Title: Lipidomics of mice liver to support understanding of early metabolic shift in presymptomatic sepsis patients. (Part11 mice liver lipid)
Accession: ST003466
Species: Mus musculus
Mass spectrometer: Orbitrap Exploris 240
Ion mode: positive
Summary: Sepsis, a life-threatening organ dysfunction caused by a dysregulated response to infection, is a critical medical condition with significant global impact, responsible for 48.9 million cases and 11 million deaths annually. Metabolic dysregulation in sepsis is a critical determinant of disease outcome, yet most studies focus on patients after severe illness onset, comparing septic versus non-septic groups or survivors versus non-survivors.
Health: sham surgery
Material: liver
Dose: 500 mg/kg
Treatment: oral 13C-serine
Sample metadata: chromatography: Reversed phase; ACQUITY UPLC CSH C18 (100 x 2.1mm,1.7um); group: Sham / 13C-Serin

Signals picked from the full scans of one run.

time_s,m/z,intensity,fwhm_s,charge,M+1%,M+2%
837,823.667,1.1e6,4,1,62,-
837,1135.255,1.1e6,4,1,106,81
837,1134.254,8.4e5,5,-,-,-
837,1383.290,6.0e5,8,-,-,-
837,701.409,5.8e5,24,-,-,-
837,1386.289,4.1e5,6,-,-,-
837,1164.284,3.8e5,5,-,-,-
837,540.447,3.0e5,7,-,-,-
837,452.395,2.6e5,18,-,-,-
837,782.573,2.6e5,4,-,-,-
837,355.070,2.5e5,3,-,-,-
838,1326.228,7.9e5,7,1,117,-
838,523.446,4.4e5,5,-,-,-
838,765.578,3.9e5,24,-,-,-
838,278.893,3.3e5,21,-,-,-
838,849.580,2.7e5,3,-,-,-
838,537.535,2.6e5,38,-,-,-
838,936.307,2.3e5,3,-,-,-
838,605.512,2.3e5,3,-,-,-
838,778.585,2.0e5,4,-,-,-
838,745.549,1.8e5,4,-,-,-
838,354.285,1.5e5,15,-,-,-
838,1096.398,1.4e6,3,-,-,-
838,1237.177,1.4e6,4,1,104,87
838,564.644,1.3e6,4,1,43,-
838,828.650,8.7e5,3,1,65,-
838,522.443,7.8e5,5,-,-,-
838,1068.365,7.7e5,3,1,94,76
838,833.606,7.5e5,4,1,59,-
838,818.226,7.2e5,3,-,-,-
838,819.225,6.5e5,3,-,-,-
838,686.440,5.9e5,59,-,-,-
838,1387.194,5.6e5,10,-,-,-
838,285.221,3.0e5,9,-,-,-
838,1085.377,2.9e5,3,-,-,-
838,870.696,2.6e5,3,-,-,-
838,669.544,2.6e5,4,-,-,-
838,1265.207,2.3e5,3,-,-,-
838,1067.347,2.2e5,3,-,-,-
838,1063.264,2.0e5,3,-,-,-
838,814.685,1.9e5,5,-,-,-
838,1286.272,1.8e5,7,-,-,-
839,820.224,5.6e5,3,1,48,-
839,1082.368,5.0e5,3,1,90,-
839,1389.193,4.9e5,10,1,64,32
839,1112.337,4.2e5,3,1,99,-
839,884.713,3.6e5,3,1,64,-
839,702.413,3.3e5,23,-,-,-
839,1081.362,3.0e5,3,-,-,-
839,664.587,1.8e5,3,-,-,-
839,1446.256,1.7e5,4,-,-,-
840,716.520,1.6e5,5,-,-,-
840,860.327,8.5e5,4,1,82,62
840,591.474,1.7e5,4,-,-,-
841,776.653,3.8e5,6,1,66,-
841,1067.644,2.4e5,3,1,79,-
841,1150.325,1.6e5,6,-,-,-
842,1205.240,8.5e5,4,1,89,64
842,1204.239,6.8e5,5,-,-,-
842,1218.253,5.1e5,5,1,112,106
842,803.670,5.0e5,5,1,34,-
842,1134.347,3.9e5,5,1,48,-
842,1103.319,3.6e5,4,1,96,64
842,1140.733,3.6e5,4,1,83,-
842,1081.239,3.0e5,3,-,-,-
842,1116.335,2.8e5,7,1,89,63
842,1095.216,2.3e5,3,1,103,91
842,1079.239,2.1e5,3,-,-,-
842,1198.139,1.9e5,7,1,96,77
842,282.905,1.5e5,21,-,-,-
842,1080.237,2.6e5,3,-,-,-
842,1203.226,1.8e5,3,-,-,-
843,1130.349,1.0e6,5,1,104,104
843,666.687,6.6e5,5,1,50,-
843,593.598,6.5e5,6,1,45,-
843,828.686,1.9e5,6,1,59,-
843,615.580,1.7e5,5,-,-,-
843,810.602,1.4e5,13,-,-,-
844,608.541,1.5e5,3,-,-,-
844,571.449,6.9e5,5,1,41,-
844,677.549,3.0e5,3,1,42,-
844,966.225,2.3e5,4,1,66,93
844,672.597,2.1e5,3,-,-,-
844,637.438,1.8e5,4,-,-,-
845,213.164,8.5e5,4,-,-,-
845,201.164,4.8e5,4,-,-,-
845,666.640,3.5e5,5,1,48,-
845,303.230,1.5e5,3,-,-,-
846,653.548,5.1e5,4,1,41,-
846,1190.314,3.4e5,5,-,-,-
846,648.593,3.0e5,3,-,-,-
846,610.625,2.4e5,20,1,43,-
846,688.622,2.3e5,6,1,69,-
846,227.180,2.0e5,4,-,-,-
846,758.606,1.8e5,4,-,-,-
846,840.126,1.6e5,7,-,-,-
846,640.624,1.5e5,3,-,-,-
846,268.218,1.5e5,4,-,-,-
846,707.703,1.2e6,4,1,52,14
846,616.603,9.0e5,4,1,41,-
846,1384.289,6.0e5,9,1,73,54
846,1191.315,4.3e5,5,1,111,65
846,1382.290,3.7e5,16,-,-,-
846,732.615,3.4e5,3,1,47,-
846,788.676,2.3e5,3,-,-,-
846,693.687,1.9e5,4,-,-,-
846,950.801,1.8e5,13,-,-,-
846,852.685,1.8e5,5,-,-,-
846,1251.229,1.5e5,5,-,-,-
846,724.042,1.5e5,3,-,-,-
846,648.629,1.4e5,4,-,-,-
847,1144.273,6.8e5,3,1,100,95
847,1135.254,4.3e5,5,-,-,-
847,1206.302,4.0e5,3,-,-,-
847,1158.287,3.9e5,4,1,106,101
847,681.687,3.3e5,4,1,63,-
847,672.567,3.0e5,4,-,-,-
847,1137.251,2.8e5,5,-,-,-
847,1263.360,2.6e5,3,1,92,62
847,679.563,2.3e5,4,1,55,-
847,674.608,2.3e5,3,-,-,-
847,681.845,2.1e5,4,-,-,-
847,1140.210,1.5e5,3,-,-,-
847,1354.255,1.5e5,5,-,-,-
848,685.436,1.3e6,56,-,-,-
848,630.580,1.0e6,4,1,35,-
848,608.598,9.3e5,4,1,46,-
848,1330.225,5.7e5,12,1,59,-
848,1207.298,5.0e5,3,1,108,76
848,590.588,3.1e5,4,1,52,-
848,1141.206,1.9e5,3,-,-,-
848,1053.374,1.8e5,3,1,84,-
848,1038.342,1.5e5,3,-,-,-
848,798.682,4.3e5,4,1,53,-
848,245.100,1.7e5,5,-,-,-
849,820.664,4.2e5,5,1,63,-
849,1206.233,4.2e5,3,1,52,-
849,1220.254,3.8e5,3,-,-,-
849,1322.323,2.1e5,11,1,125,-
850,888.303,4.4e5,3,1,87,59
850,1218.253,3.4e5,3,-,-,-
850,1224.301,3.0e5,7,1,109,-
850,1203.226,1.6e5,3,-,-,-
851,818.300,3.7e5,3,-,-,-
851,994.255,2.4e5,4,-,-,-
851,745.548,1.9e5,7,-,-,-
851,660.489,1.6e5,22,-,-,-
851,553.519,1.6e5,9,-,-,-
851,753.057,1.5e5,5,-,-,-
852,816.299,8.2e5,3,-,-,-
852,1140.732,6.2e5,3,1,98,-
852,1067.644,5.1e5,3,1,92,-
852,745.595,4.6e5,5,-,-,-
852,684.203,4.0e5,37,1,56,-
852,760.621,3.3e5,3,-,-,-
852,220.935,2.7e5,81,-,-,-
852,283.175,2.1e5,67,-,-,-
852,565.353,2.1e5,11,-,-,-
852,706.496,2.1e5,16,-,-,-
852,758.222,2.0e5,39,-,-,-
852,992.739,1.8e5,9,-,-,-
852,656.595,1.2e6,3,1,40,-
852,634.614,1.1e6,4,1,45,-
852,1335.391,1.0e6,5,-,-,-
852,1315.292,7.5e5,3,1,126,-
852,1296.565,7.1e5,3,-,-,-
852,1295.164,5.8e5,4,1,125,-
852,749.548,5.8e5,4,-,-,-
852,1321.377,4.6e5,4,-,-,-
852,707.703,4.2e5,5,-,-,-
852,765.522,3.8e5,3,1,50,-
852,1261.325,3.7e5,4,-,-,-
852,758.258,3.6e5,3,1,70,-
852,521.328,2.8e5,7,-,-,-
852,616.463,2.3e5,27,-,-,-
852,748.544,2.2e5,5,-,-,-
852,781.578,2.2e5,3,2,89,-
852,299.062,2.1e5,6,-,-,-
852,1355.257,2.1e5,9,-,-,-
852,514.395,1.9e5,30,-,-,-
852,596.561,1.8e5,6,-,-,-
852,227.451,1.7e5,5,-,-,-
852,445.120,1.7e5,6,-,-,-
852,869.146,1.6e5,5,-,-,-
852,408.369,1.5e5,10,-,-,-
853,203.086,7.6e5,4,-,-,-
853,603.532,6.0e5,3,1,53,-
853,1280.362,3.4e5,7,1,87,86
853,759.226,2.7e5,14,3,110,-
853,639.659,2.3e5,19,-,-,-
853,817.608,2.1e5,16,-,-,-
853,476.306,1.9e5,16,-,-,-
853,926.687,1.9e5,6,-,-,-
853,730.535,1.8e5,5,-,-,-
853,964.780,1.6e5,19,-,-,-
854,905.668,3.3e5,5,-,-,-
854,499.315,2.5e5,3,-,-,-
854,214.089,1.9e5,7,-,-,-
854,778.585,2.5e5,12,-,-,-
854,424.363,2.4e5,409,-,-,-
854,572.437,1.9e5,16,-,-,-
855,677.486,4.6e5,4,1,41,31
855,1200.072,4.4e5,3,1,88,-
855,755.501,3.2e5,3,-,-,-
855,566.570,1.6e5,17,-,-,-
855,899.653,1.6e5,6,-,-,-
855,687.515,1.0e6,4,1,46,-
855,670.635,6.6e5,3,1,47,-
855,597.545,6.1e5,4,1,36,-
855,341.305,5.3e5,4,-,-,-
855,1232.039,4.8e5,3,1,60,31
855,313.274,4.3e5,3,-,-,-
855,817.471,2.8e5,3,-,-,-
855,682.502,2.5e5,3,-,-,-
855,1272.256,2.0e5,6,-,-,-
855,710.394,1.9e5,16,-,-,-
855,811.102,1.8e5,5,-,-,-
855,679.563,1.7e5,3,-,-,-
856,750.408,3.1e5,4,1,50,47
856,749.485,2.9e5,4,1,64,-
856,590.551,1.7e5,35,-,-,-
856,955.758,1.6e5,12,-,-,-
857,701.191,1.5e5,12,-,-,-
858,640.588,4.8e5,5,1,38,-
858,1112.339,3.2e5,4,1,105,-
858,894.696,2.4e5,4,-,-,-
858,1122.240,2.0e5,9,-,-,-
858,721.596,7.8e5,4,1,48,-
858,1156.385,6.0e5,4,1,101,75
858,1142.383,5.8e5,4,1,110,99
858,645.544,4.7e5,4,1,45,-
858,1155.380,4.5e5,4,-,-,-
858,716.640,2.7e5,4,1,54,-
858,950.802,2.4e5,11,1,72,-
858,666.604,2.1e5,5,-,-,-
858,1141.364,1.9e5,3,-,-,-
858,661.518,1.8e5,3,-,-,-
858,1176.304,1.6e5,10,-,-,-
859,624.236,3.9e5,45,-,-,-
859,671.560,2.2e5,3,-,-,-
859,1130.293,8.4e5,3,1,113,104
859,739.551,1.5e5,12,-,-,-
859,1012.324,1.4e5,3,-,-,-
860,1187.359,3.6e5,3,1,102,87
860,1186.358,2.9e5,3,-,-,-
860,758.384,2.8e5,3,-,-,-
860,785.620,1.9e5,3,-,-,-
860,771.608,1.8e5,4,-,-,-
861,774.357,6.0e5,3,1,42,-
861,1144.272,1.5e5,10,-,-,-
862,749.750,3.8e5,4,1,58,-
862,732.582,3.2e5,4,1,50,-
862,870.696,2.9e5,4,1,60,-
862,629.549,2.6e5,4,1,55,-
862,432.280,2.0e5,35,-,-,-
862,607.565,1.9e5,3,-,-,-
862,811.602,1.7e5,10,-,-,-
862,1474.340,1.4e5,13,-,-,-
862,646.473,1.4e5,5,-,-,-
863,693.688,8.5e5,4,1,48,-
863,706.683,6.0e5,4,-,-,-
863,772.274,4.6e5,4,1,59,65
863,735.734,4.2e5,3,1,46,-
863,738.596,4.0e5,4,1,49,-
863,1297.258,2.8e5,3,-,-,-
863,692.665,2.6e5,4,-,-,-
863,800.570,2.1e5,3,1,57,-
863,839.623,1.8e5,12,-,-,-
863,868.555,1.6e5,3,-,-,-
863,806.583,1.6e5,5,-,-,-
863,1477.245,1.5e5,18,-,-,-
863,1479.243,1.5e5,17,1,81,-
863,1293.221,7.7e5,3,1,36,-
863,1292.217,5.7e5,3,-,-,-
863,224.956,1.7e5,39,-,-,-
863,807.587,1.5e5,7,-,-,-
864,660.569,9.1e5,5,1,44,-
864,834.680,6.7e5,5,1,48,23
864,812.697,5.9e5,5,1,56,-
864,681.689,5.5e5,4,1,51,-
864,892.243,3.7e5,4,1,88,89
864,712.646,2.1e5,4,-,-,-
864,684.613,1.8e5,8,-,-,-
865,934.344,6.8e5,4,1,89,93
865,760.223,1.4e5,12,-,-,-
865,712.580,1.9e5,5,-,-,-
865,1066.843,1.6e5,7,1,106,-
866,1268.260,1.1e6,15,-,-,-
866,1207.294,6.8e5,5,1,96,67
866,1206.293,4.7e5,9,-,-,-
866,906.259,4.1e5,4,-,-,-
866,907.260,4.0e5,4,1,77,54
866,1271.258,3.1e5,6,-,-,-
866,1262.356,2.1e5,4,1,109,-
866,1478.242,1.6e5,20,-,-,-
866,394.353,1.4e5,44,-,-,-
867,1057.276,1.4e6,4,1,80,60
867,1056.276,1.1e6,5,-,-,-
867,698.255,2.5e5,23,-,-,-
867,368.425,1.9e5,18,-,-,-
867,1387.288,1.9e5,6,1,43,-
867,382.316,1.8e5,19,-,-,-
867,600.468,1.7e5,29,-,-,-
867,359.029,1.6e5,3,-,-,-
867,245.100,1.5e5,20,-,-,-
867,1410.416,1.4e6,4,1,107,-
867,288.922,8.6e5,92,-,-,-
867,1409.410,7.1e5,4,-,-,-
867,1389.310,5.5e5,4,1,135,-
867,1369.165,4.6e5,3,1,109,83
867,1369.603,4.4e5,3,-,-,-
867,1370.208,4.2e5,4,-,-,-
867,1395.398,4.1e5,4,-,-,-
867,569.434,3.8e5,10,-,-,-
867,1368.164,3.3e5,3,-,-,-
867,1369.215,2.9e5,3,-,-,-
867,576.535,2.8e5,17,-,-,-
867,1372.601,2.5e5,3,-,-,-
867,658.511,1.9e5,14,-,-,-
867,1010.782,1.8e5,6,1,65,-
867,1370.100,1.7e5,3,-,-,-
867,1332.222,1.6e5,15,-,-,-
867,299.062,1.4e5,4,-,-,-
867,696.628,1.4e5,5,-,-,-
867,1355.360,1.4e5,3,-,-,-
868,1334.344,2.2e5,4,1,94,90
868,452.395,2.0e5,406,-,-,-
868,704.516,1.7e5,10,-,-,-
868,762.561,1.7e5,6,-,-,-
869,829.717,2.9e5,7,-,-,-
869,781.581,1.9e5,14,2,77,-
869,753.062,1.4e5,12,-,-,-
873,1325.322,5.7e5,7,-,-,-
873,650.645,6.1e5,4,1,55,-
873,547.449,4.5e5,4,1,45,-
873,672.627,3.2e5,4,-,-,-
873,661.538,3.0e5,5,1,60,-
873,830.702,2.5e5,7,1,65,-
873,1356.318,2.0e5,9,1,97,-
874,908.258,1.5e6,4,1,52,25
874,1269.260,9.7e5,14,1,63,-
874,1071.909,9.6e5,4,1,84,34
874,563.422,6.9e5,5,1,38,-
874,962.320,4.9e5,3,1,84,70
874,203.086,4.4e5,5,-,-,-
874,656.582,4.4e5,6,1,40,-
874,681.484,3.1e5,9,-,-,-
874,614.484,2.6e5,39,-,-,-
874,832.607,1.7e5,5,-,-,-
874,644.495,1.4e5,24,-,-,-
874,628.551,1.4e5,7,-,-,-
875,227.180,1.4e6,4,1,17,-
875,1266.261,9.4e5,14,1,107,-
875,1322.321,8.3e5,5,1,93,93
875,549.507,5.4e5,7,1,20,-
875,214.172,5.0e5,4,-,-,-
875,200.151,3.3e5,4,-,-,-
875,241.195,3.0e5,3,-,-,-
875,574.468,2.5e5,3,-,-,-
875,470.369,2.3e5,21,-,-,-
875,892.542,2.2e5,45,1,82,-
875,227.448,1.9e5,4,-,-,-
875,350.254,1.8e5,6,-,-,-
875,1415.377,1.8e5,5,-,-,-
875,803.589,1.7e5,7,-,-,-
875,796.577,1.6e5,6,-,-,-
875,856.636,1.5e5,5,-,-,-
875,891.319,5.5e5,3,1,73,-
875,890.318,5.0e5,3,-,-,-
875,1326.320,4.3e5,7,1,53,-
875,1230.407,4.1e5,3,1,106,108
875,573.464,3.6e5,3,-,-,-
875,1358.313,2.8e5,7,-,-,-
875,475.414,2.1e5,6,-,-,-
875,624.629,1.9e5,5,-,-,-
875,712.645,1.9e5,7,-,-,-
875,1413.386,1.6e5,5,-,-,-
875,1473.340,1.5e5,6,-,-,-
875,654.332,1.5e5,6,-,-,-
876,589.438,7.2e5,5,1,41,-
876,1217.404,6.4e5,3,1,92,54
876,1216.403,4.5e5,3,-,-,-
876,1097.923,2.7e5,3,1,96,-
876,832.505,2.1e5,5,-,-,-
877,551.480,4.3e5,5,-,-,-
877,1229.400,2.0e5,3,-,-,-
877,1206.300,8.8e5,5,1,90,87
877,1262.364,5.6e5,5,1,84,90
877,1205.314,5.5e5,3,-,-,-
877,1204.314,4.6e5,3,-,-,-
877,662.645,3.5e5,4,1,50,-
877,1260.376,3.2e5,3,1,100,-
877,735.736,1.8e5,3,-,-,-
877,705.579,1.7e5,4,-,-,-
877,686.440,1.5e5,36,-,-,-
878,550.475,6.9e5,5,-,-,-
878,684.627,3.4e5,3,-,-,-
878,668.655,1.7e5,5,-,-,-
878,681.579,1.6e5,3,-,-,-
880,618.619,1.3e6,4,1,49,13
